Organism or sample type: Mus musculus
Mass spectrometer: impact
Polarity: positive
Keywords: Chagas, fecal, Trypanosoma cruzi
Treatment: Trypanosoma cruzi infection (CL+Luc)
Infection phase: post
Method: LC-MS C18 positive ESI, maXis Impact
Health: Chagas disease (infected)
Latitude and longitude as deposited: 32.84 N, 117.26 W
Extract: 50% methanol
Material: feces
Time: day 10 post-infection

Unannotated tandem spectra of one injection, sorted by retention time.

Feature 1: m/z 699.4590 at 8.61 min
699.4608 / 999
117.0965 / 44
389.2184 / 42
175.1384 / 35
505.3382 / 32
447.2906 / 31
157.1260 / 30
505.3009 / 29
670.9598 / 28
679.4340 / 27
563.3412 / 27
447.2602 / 24
697.4385 / 22
115.0790 / 21
621.3899 / 20
389.2546 / 19
680.4312 / 19
87.0489 / 18
697.0726 / 17
390.2167 / 16
670.4545 / 16
177.1176 / 15
331.2110 / 15
233.1789 / 14
564.3478 / 14
133.0912 / 14
186.1273 / 13
622.3849 / 13
371.2410 / 13
99.0845 / 12
313.1997 / 12
367.2177 / 12
639.4278 / 12
81.0341 / 12
695.9787 / 11
681.4407 / 11

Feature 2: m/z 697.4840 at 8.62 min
117.0952 / 999
117.0600 / 515
175.1366 / 498
621.3903 / 431
563.3575 / 422
389.2527 / 407
447.2939 / 393
505.3251 / 385
670.4582 / 378
233.1781 / 376
331.2154 / 363
639.7599 / 322
133.0894 / 318
87.0511 / 315
157.1266 / 282
99.0840 / 260
291.2167 / 243
331.1805 / 234
679.4213 / 233
670.9624 / 229
694.4381 / 228
447.2613 / 200
462.2742 / 200
157.1119 / 186
103.0801 / 176
144.0800 / 176
681.4669 / 161
695.9395 / 159
415.2632 / 157
390.2144 / 156
564.3503 / 156
389.2067 / 154
581.3611 / 149

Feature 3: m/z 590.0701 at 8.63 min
117.0953 / 999
389.2523 / 754
447.2905 / 728
175.1379 / 708
99.0860 / 424
563.3760 / 376
115.0785 / 340
393.2119 / 318
313.1997 / 309
177.1164 / 304
587.0433 / 304
133.0913 / 280
509.3021 / 253
469.2917 / 251
429.2859 / 247
331.2103 / 237
390.2648 / 233
568.3477 / 215
567.3493 / 195
407.1943 / 185
587.3992 / 185
505.3403 / 179
411.2462 / 175
461.2786 / 167
93.0782 / 163

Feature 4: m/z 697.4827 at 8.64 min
117.0947 / 999
175.1376 / 612
447.2978 / 541
233.1755 / 449
117.0593 / 431
389.2521 / 373
679.4244 / 343
447.2591 / 323
670.9658 / 288
157.1241 / 282
87.0501 / 269
133.0912 / 264
505.3113 / 264
621.3857 / 248
115.0807 / 246
670.4551 / 245
389.2177 / 244
99.0858 / 241
563.3339 / 227
671.4545 / 219
313.1992 / 197
695.9659 / 192
622.4012 / 170
507.2990 / 157
448.2617 / 155
653.4082 / 145
640.1003 / 142
371.2460 / 139
89.0656 / 134
331.1761 / 134
694.4688 / 132
186.1257 / 131
623.4045 / 129
695.4352 / 128

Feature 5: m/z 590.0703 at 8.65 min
117.0961 / 999
505.3364 / 605
447.2906 / 560
175.1363 / 365
393.2196 / 323
331.2108 / 300
563.3773 / 297
233.1785 / 271
255.1624 / 256
389.2489 / 253
313.1965 / 245
411.2499 / 243
133.0888 / 225
527.8422 / 215
469.3084 / 210
371.2406 / 200
567.3303 / 200
440.2669 / 189
157.1267 / 188
382.7375 / 183
291.2200 / 178
115.0796 / 176
509.2964 / 171
588.5576 / 168
448.2989 / 166
118.0999 / 159
411.7480 / 148
587.0364 / 144

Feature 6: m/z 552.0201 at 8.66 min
552.0177 / 999
331.2125 / 101
87.0501 / 96
447.2952 / 80
389.2552 / 80
313.1967 / 71
117.0974 / 65
505.3339 / 62

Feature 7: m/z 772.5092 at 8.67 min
772.5098 / 999
117.0954 / 107
175.1366 / 81
767.4794 / 47
186.1274 / 45
593.3541 / 44
389.2507 / 40
233.1781 / 40
99.0849 / 37
447.2948 / 33
157.1272 / 31
709.4359 / 29
505.3373 / 27
313.2000 / 26
81.0376 / 26
157.1076 / 24
115.0816 / 23
87.0492 / 23
651.3842 / 22
563.3803 / 22
477.2699 / 20
419.2246 / 20
491.3208 / 19
103.0445 / 18
172.0945 / 18
361.1905 / 18
331.2130 / 16
535.3127 / 15
197.1212 / 13
603.4095 / 13
291.2189 / 13
108.0888 / 13
768.4837 / 13
371.2430 / 12
679.4543 / 12
594.3799 / 11

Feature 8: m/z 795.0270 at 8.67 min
795.0245 / 999
175.1376 / 63
117.0961 / 57
579.3420 / 47
99.0859 / 46
157.1252 / 45
447.2950 / 45
753.4605 / 42
186.1294 / 39
389.2541 / 38
695.4197 / 37
637.3772 / 35
792.1772 / 34
331.2156 / 34
157.1109 / 31
103.0433 / 30
371.2445 / 30
233.1798 / 29
115.0803 / 24
165.0867 / 23
463.2516 / 23
754.4702 / 22
521.2997 / 22
101.1000 / 21
505.3294 / 20
215.1530 / 19
194.1073 / 19
791.8675 / 18
448.2984 / 17
679.4620 / 17
87.0496 / 16
791.5070 / 16
390.2501 / 15
176.1422 / 15
405.2110 / 15
737.5052 / 14

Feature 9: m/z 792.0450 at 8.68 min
117.0960 / 999
175.1370 / 738
233.1794 / 599
788.5276 / 419
115.0800 / 362
99.0845 / 341
753.4649 / 340
87.0482 / 320
447.2930 / 290
579.3362 / 282
313.2013 / 269
463.2498 / 269
157.1093 / 261
157.1236 / 248
695.4177 / 240
505.3360 / 218
103.0438 / 217
389.2513 / 213
186.1290 / 200
521.2920 / 200
621.4167 / 189
637.3793 / 186
331.2125 / 175
789.0250 / 173
679.4536 / 166
788.0188 / 160
405.2130 / 156
563.3727 / 151
249.1340 / 150
766.0388 / 150
347.1698 / 148
234.1796 / 133
696.4260 / 126
371.2426 / 125
754.4728 / 121
81.0367 / 116

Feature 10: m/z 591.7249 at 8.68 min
591.7206 / 999
447.2914 / 188
505.3367 / 166
371.2486 / 119
393.2179 / 106
563.3793 / 105
331.2159 / 97
115.0810 / 86
89.0671 / 84
411.2520 / 82
589.3694 / 81
133.0901 / 81
567.3440 / 77
175.1369 / 75
568.3458 / 67
429.2829 / 62
131.0751 / 58
389.2548 / 57
589.9003 / 55
588.7036 / 54
233.1749 / 52
390.2579 / 52
81.0788 / 48
144.0787 / 48
469.2985 / 48

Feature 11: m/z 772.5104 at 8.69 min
772.5098 / 999
117.0954 / 73
175.1363 / 64
447.2931 / 44
99.0860 / 44
186.1278 / 37
767.4797 / 37
593.3539 / 30
115.0799 / 30
505.3373 / 30
709.4400 / 30
389.2536 / 29
157.1081 / 29
419.2307 / 28
651.3900 / 28
87.0494 / 27
233.1779 / 27
477.2673 / 24
563.3744 / 24
535.3126 / 23
157.1269 / 23
331.2106 / 19
103.0435 / 19
177.1217 / 17
313.2020 / 15
768.4810 / 15
536.3172 / 13
215.1492 / 13
361.1874 / 13
244.1725 / 13
769.4969 / 12
737.5020 / 12
431.2751 / 11
710.4362 / 11
201.1124 / 11
206.1402 / 11

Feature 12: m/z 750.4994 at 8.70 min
750.4960 / 999
747.8211 / 86
747.4860 / 76
117.0951 / 70
748.1558 / 65
389.2509 / 41
723.4550 / 39
549.3271 / 38
175.1363 / 34
157.1232 / 33
665.4139 / 31
748.4894 / 31
447.2968 / 31
99.0857 / 28
186.1268 / 27
563.3724 / 27
103.0433 / 25
233.1792 / 25
433.2452 / 25
115.0812 / 25
108.0917 / 23
491.2840 / 22
505.3339 / 21
375.2055 / 19
621.4222 / 19
724.4661 / 17
607.3637 / 17
679.4623 / 17
313.2013 / 17
331.2144 / 17
564.3800 / 15
177.1196 / 15
133.0906 / 15
748.8177 / 14
277.1573 / 13
81.0761 / 12
